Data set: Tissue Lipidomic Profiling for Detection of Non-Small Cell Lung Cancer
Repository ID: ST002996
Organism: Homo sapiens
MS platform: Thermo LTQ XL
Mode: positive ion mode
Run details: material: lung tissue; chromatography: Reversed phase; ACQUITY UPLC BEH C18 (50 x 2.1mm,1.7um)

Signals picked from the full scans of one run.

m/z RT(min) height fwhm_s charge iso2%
994.7766 14.79 2.5e6 13 - -
663.4491 14.83 3.0e6 28 - -
119.1061 14.91 2.6e6 12 - -
694.6076 14.93 2.4e6 7 - -
573.4837 14.95 4.5e6 19 - -
605.5466 14.95 4.2e6 12 - -
734.5640 15.03 2.7e6 17 - -
969.8281 15.09 3.5e6 5 - -
792.7010 15.12 3.7e6 11 - -
172.1319 15.18 2.5e6 22 - -
998.8067 15.24 4.2e6 18 - -
859.7511 15.24 3.7e6 8 - -
228.1940 15.26 2.6e6 22 - -
858.7471 15.28 4.1e6 6 - -
1024.8246 15.28 4.1e6 10 - -
628.5341 15.34 2.1e6 9 - -
102.1273 15.36 2.7e6 17 - -
893.6900 15.40 2.7e6 6 - -
575.4979 15.42 3.7e6 7 - -
822.7386 15.44 3.4e6 11 - -
1000.8219 15.46 3.8e6 10 - -
406.3253 15.46 3.0e6 9 - -
977.8255 15.62 4.6e6 18 - -
147.1155 15.64 4.1e6 6 - -
161.1308 15.64 3.1e6 7 - -
575.4977 15.70 4.4e6 14 - -
577.5128 15.74 3.9e6 11 - -
119.1058 15.78 3.1e6 33 - -
897.7643 15.80 2.3e6 5 - -
914.8081 15.84 2.7e6 7 - -
102.9773 15.86 2.3e6 11 - -
836.7615 15.90 3.9e6 12 - -
228.1939 15.90 3.6e6 18 - -
102.1272 15.90 1.9e6 14 - -
957.8586 16.22 2.5e6 12 - -
602.5174 16.28 2.9e6 11 - -
443.3927 16.32 2.5e6 11 - -
664.4516 16.34 2.8e6 17 - -
130.1585 16.50 3.1e6 17 - -
415.2100 16.50 2.5e6 8 - -
932.8578 16.52 4.2e6 7 - -
368.4235 16.52 3.3e6 14 - -
116.1431 16.59 2.8e6 18 - -
256.2625 16.67 3.5e6 30 - -
226.1793 16.95 2.4e6 9 - -
368.4238 16.99 2.6e6 18 - -
599.5011 17.19 2.4e6 7 - -
116.1432 17.35 2.3e6 16 - -
104.1152 17.41 2.3e6 16 - -
415.2100 17.53 3.3e6 7 - -
358.3667 17.59 1.9e6 16 - -
664.4553 17.71 2.3e6 10 - -
